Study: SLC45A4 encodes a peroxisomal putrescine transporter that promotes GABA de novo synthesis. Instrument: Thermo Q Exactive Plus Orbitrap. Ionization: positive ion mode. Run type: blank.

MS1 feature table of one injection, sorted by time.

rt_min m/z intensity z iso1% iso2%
1.25 95.061 5.0e4 - - -
1.25 283.993 3.7e4 - - -
1.25 157.050 3.4e4 - - -
1.25 240.040 3.2e4 - - -
1.25 212.128 3.2e4 - - -
1.25 123.085 9.1e4 - - -
1.25 365.135 8.9e4 - - -
1.25 263.985 7.2e4 - - -
1.25 296.957 6.3e4 - - -
1.25 175.090 4.5e4 - - -
1.25 186.148 4.1e4 - - -
1.25 128.071 3.8e4 - - -
1.26 219.174 8.8e4 - - -
1.26 283.015 5.3e4 - - -
1.26 164.128 4.5e4 - - -
1.26 301.983 3.9e4 - - -
1.26 237.163 6.4e4 - - -
1.26 196.952 6.0e4 - - -
1.26 296.206 4.6e4 - - -
1.26 216.028 4.2e4 - - -
1.26 359.991 3.6e4 - - -
1.27 196.004 9.2e4 - - -
1.27 202.107 4.3e4 - - -
1.27 99.056 4.2e4 - - -
1.27 240.975 9.0e4 - - -
1.27 158.972 4.5e4 - - -
1.27 457.959 4.1e4 - - -
1.28 248.004 8.5e4 - - -
1.28 337.104 8.1e4 - - -
1.28 242.046 6.0e4 - - -
1.28 208.169 4.6e4 - - -
1.28 114.103 3.9e4 - - -
1.28 284.987 3.4e4 - - -
1.29 157.083 7.5e4 - - -
1.29 202.000 6.5e4 - - -
1.29 176.996 5.9e4 - - -
1.29 162.969 5.0e4 - - -
1.29 258.169 4.7e4 - - -
1.29 202.027 4.3e4 - - -
1.29 352.305 3.4e4 - - -
1.30 398.988 4.5e4 - - -
1.30 112.087 7.0e4 - - -
1.31 200.184 6.6e4 - - -
1.31 184.024 6.1e4 - - -
1.31 240.003 5.8e4 - - -
1.31 224.009 4.6e4 - - -
1.31 350.018 6.2e4 - - -
1.31 240.986 5.7e4 - - -
1.31 203.032 5.4e4 - - -
1.31 210.028 4.1e4 - - -
1.31 180.138 4.1e4 - - -
1.31 107.967 3.9e4 - - -
1.32 227.076 4.8e4 - - -
1.32 336.310 4.2e4 - - -
1.32 166.048 9.5e4 - - -
1.32 301.212 6.3e4 - - -
1.32 245.971 5.4e4 - - -
1.32 219.017 4.1e4 - - -
1.34 343.009 7.0e4 - - -
1.34 265.177 4.5e4 - - -
1.35 388.341 1.1e5 - - -
1.35 953.300 9.4e4 - - -
1.35 327.008 7.8e4 - - -
1.35 323.002 7.7e4 - - -
1.35 147.080 6.0e4 - - -
1.36 300.024 8.5e4 - - -
1.36 871.177 6.7e4 - - -
1.36 209.078 5.6e4 - - -
1.36 966.294 1.3e5 1 95 70
1.36 341.012 9.5e4 - - -
1.36 365.995 7.9e4 - - -
1.36 247.053 6.1e4 - - -
1.37 952.299 1.2e5 - - -
1.37 187.126 9.9e4 - - -
1.37 111.039 8.1e4 - - -
1.37 480.978 6.7e4 - - -
1.37 835.218 5.6e4 - - -
1.37 288.030 5.6e4 - - -
1.37 760.196 1.8e5 - - -
1.37 643.209 1.6e5 - - -
1.37 166.048 1.3e5 - - -
1.37 798.160 1.1e5 - - -
1.37 710.167 1.1e5 - - -
1.37 200.042 1.0e5 - - -
1.37 762.177 9.6e4 - - -
1.37 801.550 7.2e4 - - -
1.37 604.383 7.2e4 - - -
1.38 552.196 1.3e5 - - -
1.38 362.225 1.0e5 - - -
1.38 611.166 1.0e5 - - -
1.38 599.202 9.7e4 - - -
1.38 419.315 6.3e4 - - -
1.38 965.294 1.4e5 - - -
1.38 478.177 1.4e5 - - -
1.38 521.117 1.2e5 - - -
1.38 797.159 1.1e5 - - -
1.38 644.209 1.1e5 - - -
1.38 634.188 1.1e5 - - -
1.38 821.255 1.0e5 - - -
1.38 799.159 9.8e4 - - -
1.38 326.253 9.8e4 - - -
1.38 566.230 8.0e4 - - -
1.38 243.053 6.7e4 - - -
1.39 650.123 1.6e5 - - -
1.39 688.159 1.6e5 1 66 -
1.39 716.226 1.1e5 - - -
1.39 761.199 1.4e5 - - -
1.39 505.086 1.1e5 - - -
1.39 855.204 1.0e5 - - -
1.39 856.205 9.9e4 1 86 -
1.39 429.088 9.2e4 - - -
1.39 399.250 7.2e4 - - -
1.39 265.051 7.0e4 - - -
1.40 894.274 1.5e5 - - -
1.40 522.204 1.5e5 - - -
1.40 636.148 1.4e5 - - -
1.40 725.140 1.3e5 - - -
1.40 758.220 1.3e5 1 76 -
1.40 708.207 1.1e5 - - -
1.40 734.241 9.3e4 - - -
1.40 496.151 9.1e4 - - -
1.40 424.025 8.6e4 - - -
1.40 820.256 1.8e5 - - -
1.40 651.121 1.4e5 - - -
1.40 524.183 1.3e5 - - -
1.40 356.069 1.3e5 - - -
1.40 709.514 1.2e5 - - -
1.40 579.104 9.7e4 - - -
1.40 196.154 8.7e4 - - -
1.40 81.045 6.4e4 - - -
1.41 248.059 1.6e5 - - -
1.41 319.211 1.4e5 - - -
1.41 542.121 9.7e4 - - -
1.41 541.143 9.7e4 - - -
1.41 115.095 6.9e4 - - -
1.41 364.269 1.4e5 - - -
1.41 149.045 1.2e5 - - -
1.41 431.068 9.8e4 - - -
1.41 521.184 8.0e4 - - -
1.41 552.215 7.5e4 - - -
1.41 224.051 7.4e4 - - -
1.41 225.043 6.6e4 - - -
1.42 466.106 1.2e5 - - -
1.42 484.254 8.7e4 - - -
1.42 241.025 8.1e4 - - -
1.42 207.081 1.8e5 - - -
1.42 207.031 1.2e5 - - -
1.42 427.067 1.2e5 - - -
1.42 503.084 1.0e5 - - -
1.42 338.108 1.0e5 - - -
1.42 422.133 7.7e4 - - -
1.43 264.090 1.8e5 - - -
1.43 558.136 1.5e5 - - -
1.43 349.233 1.3e5 - - -
1.43 299.079 1.3e5 - - -
1.43 179.055 1.2e5 - - -
1.43 357.049 9.7e4 - - -
1.43 632.152 7.8e4 - - -
1.43 184.062 7.5e4 - - -
1.43 259.075 7.3e4 - - -
1.43 117.055 1.1e5 - - -
1.43 237.164 6.9e4 - - -
1.43 140.126 6.3e4 - - -
1.44 387.096 8.6e4 - - -
1.44 209.052 7.3e4 - - -
1.45 449.349 1.4e5 - - -
1.45 511.186 1.0e5 - - -
1.45 318.191 7.4e4 - - -
1.45 240.027 1.7e5 - - -
1.45 502.087 1.1e5 - - -
1.45 235.117 1.1e5 - - -
1.45 413.090 1.1e5 - - -
1.45 392.287 9.4e4 - - -
1.45 111.039 9.0e4 - - -
1.45 195.160 8.6e4 - - -
1.45 483.136 7.8e4 - - -
1.45 381.253 7.3e4 - - -
1.45 444.332 6.8e4 - - -
1.46 484.116 1.6e5 - - -
1.46 281.178 1.5e5 - - -
1.46 299.061 1.4e5 - - -
1.46 414.215 8.5e4 - - -
1.46 111.117 7.3e4 - - -
1.46 186.112 6.0e4 - - -
1.47 435.316 1.3e5 - - -
1.47 184.024 5.2e4 - - -
1.47 89.024 7.7e4 - - -
1.47 105.034 5.8e4 - - -
1.48 315.122 8.5e4 - - -
1.49 206.147 6.3e4 - - -
1.50 410.096 1.4e5 - - -
1.50 808.568 1.2e5 - - -
1.50 179.063 5.7e4 - - -
1.50 214.180 1.0e5 - - -
1.50 225.148 6.1e4 - - -
1.51 288.289 1.7e5 - - -
1.51 224.979 6.8e4 - - -
1.51 734.568 1.1e5 - - -
1.51 310.222 1.1e5 - - -
1.51 226.180 1.0e5 - - -
